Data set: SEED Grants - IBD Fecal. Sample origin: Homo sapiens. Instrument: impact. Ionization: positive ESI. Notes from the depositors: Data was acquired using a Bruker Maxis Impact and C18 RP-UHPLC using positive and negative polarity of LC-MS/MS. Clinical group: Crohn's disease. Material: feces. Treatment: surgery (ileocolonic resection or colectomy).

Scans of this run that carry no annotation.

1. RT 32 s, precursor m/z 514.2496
85.030 67
97.030 35
132.102 83
144.103 67
161.078 35
164.109 34
210.112 62
212.131 63
230.139 445
248.150 53
258.134 487
259.140 39
276.143 999
277.151 140

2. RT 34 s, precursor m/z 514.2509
97.030 55
127.039 51
132.102 87
144.103 73
161.069 40
194.121 34
210.115 116
212.131 190
220.125 34
230.139 379
240.124 46
248.150 86
258.133 477
259.138 39
276.145 999
277.150 97

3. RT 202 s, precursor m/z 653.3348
622.023 38
653.334 999

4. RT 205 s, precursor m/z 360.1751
360.175 999

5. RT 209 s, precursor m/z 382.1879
305.159 98
375.206 110
379.682 264
382.188 999

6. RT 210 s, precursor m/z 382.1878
382.189 999

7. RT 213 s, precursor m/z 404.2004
163.031 44
251.079 84
277.095 47
331.173 63
379.677 43
393.202 63
401.194 92
401.698 69
402.199 70
404.200 999

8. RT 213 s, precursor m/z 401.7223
115.960 999
207.057 740
227.101 618
303.141 656
379.178 892

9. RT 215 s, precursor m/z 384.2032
89.060 117
381.190 110
382.190 142
384.203 999

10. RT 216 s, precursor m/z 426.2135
180.101 69
207.054 45
226.097 29
233.070 44
251.078 36
277.098 33
331.171 43
347.168 32
376.199 34
391.187 45
393.209 31
401.186 38
423.206 91
423.706 149
424.212 48
426.213 999

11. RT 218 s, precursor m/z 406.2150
89.060 83
144.079 107
189.050 76
233.069 54
251.079 53
277.094 71
403.211 88
403.707 137
404.192 56
406.214 999

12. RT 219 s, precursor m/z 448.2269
133.086 21
180.100 34
260.118 21
304.133 20
305.155 29
391.190 34
393.210 35
423.209 44
435.219 33
445.217 154
445.719 106
446.220 58
448.226 999

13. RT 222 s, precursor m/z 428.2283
89.061 73
133.088 75
218.099 55
277.092 67
305.122 60
425.222 187
425.724 166
426.218 111
426.722 51
428.227 999

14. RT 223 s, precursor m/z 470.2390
129.056 20
160.095 27
229.152 31
277.104 27
375.201 23
391.191 25
393.211 36
435.214 36
445.219 25
467.231 179
467.730 73
468.237 47
470.240 999

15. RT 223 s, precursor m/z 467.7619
393.205 733
435.211 999
445.222 750

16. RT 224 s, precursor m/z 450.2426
144.069 36
166.089 60
177.112 41
207.049 36
425.224 48
425.723 58
447.233 370
447.735 193
448.223 252
450.242 999

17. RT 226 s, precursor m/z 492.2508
251.080 31
419.221 29
489.241 65
489.747 101
490.243 38
490.745 29
492.251 999

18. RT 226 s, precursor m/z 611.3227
89.061 29
133.083 30
217.104 9
239.149 10
243.124 9
261.131 10
287.148 10
393.208 21
437.236 26
481.254 10
525.284 10
586.301 11
586.799 9
608.314 342
608.813 214
609.313 119
609.810 19
611.321 999

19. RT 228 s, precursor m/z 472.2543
133.085 59
177.112 53
345.175 93
347.164 57
469.246 178
469.744 69
470.243 218
470.746 91
472.254 999

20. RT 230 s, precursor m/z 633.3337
89.060 28
111.047 10
133.085 44
177.113 10
217.103 17
261.130 18
305.155 13
393.208 18
437.237 18
481.258 23
482.264 10
525.286 10
608.313 10
630.326 258
630.825 192
631.328 65
631.830 12
633.333 999

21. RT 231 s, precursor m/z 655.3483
89.061 23
133.086 32
177.111 24
261.128 12
277.096 8
305.153 10
349.182 14
393.212 20
419.226 7
437.231 26
481.261 25
525.289 10
630.325 13
652.336 249
652.839 192
653.343 86
653.847 35
655.346 999

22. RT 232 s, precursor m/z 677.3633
89.061 30
133.085 34
177.111 13
180.102 16
243.117 14
261.127 15
305.158 17
349.181 15
393.208 16
419.226 11
437.227 23
481.263 20
652.336 12
674.350 301
674.852 199
675.355 104
675.850 33
677.359 999

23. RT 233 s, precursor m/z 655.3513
89.060 83
133.087 129
137.062 23
155.069 25
177.111 41
217.103 16
283.170 22
287.144 30
305.153 18
331.172 23
375.198 21
437.233 28
481.260 18
652.337 211
652.838 155
653.343 67
653.846 30
655.346 999

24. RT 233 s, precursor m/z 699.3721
89.059 26
133.085 46
177.112 37
261.131 26
305.157 21
349.174 24
393.209 21
437.234 79
481.261 56
525.283 35
569.313 22
622.028 19
696.359 199
696.865 203
697.364 111
697.859 18
699.371 999

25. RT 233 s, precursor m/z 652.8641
89.061 576
95.050 109
111.045 195
131.068 114
133.086 999
135.077 92
155.070 163
177.112 210
199.095 129
201.110 91
239.149 108
243.117 88
283.175 98
287.148 116
331.176 99
419.227 150
437.231 158
525.282 120

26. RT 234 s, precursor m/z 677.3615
89.061 23
133.085 55
177.114 18
261.128 9
277.092 9
287.150 14
305.158 11
331.172 9
349.178 24
393.207 34
437.231 28
481.262 31
525.278 9
674.351 276
674.852 205
675.352 85
675.856 32
677.359 999

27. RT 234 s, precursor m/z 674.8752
89.060 513
131.068 137
133.086 999
137.059 158
155.070 235
177.111 481
199.094 140
239.155 176
243.122 173
305.152 174
349.183 188
375.193 145
393.208 306
437.228 311
481.259 383
482.272 180
525.286 216
652.838 145

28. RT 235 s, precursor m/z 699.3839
89.060 101
133.085 197
177.112 50
217.104 33
221.138 43
287.147 48
305.155 53
331.173 50
349.180 49
375.201 36
393.206 58
437.231 53
481.261 91
525.284 36
696.365 999
696.864 714
697.366 418
697.865 83

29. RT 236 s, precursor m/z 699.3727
89.061 42
133.085 48
177.113 20
199.094 11
261.129 12
305.159 18
349.178 20
393.210 22
437.233 27
481.259 33
482.268 11
525.284 19
569.308 11
696.362 261
696.863 205
697.369 105
697.868 41
699.371 999

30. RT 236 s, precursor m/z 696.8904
89.061 518
133.085 999
137.057 139
155.071 225
177.111 302
221.141 119
261.132 155
287.143 140
305.155 218
331.175 107
349.181 282
375.201 167
393.208 268
419.213 117
437.232 168
481.257 280
525.283 259
569.312 203
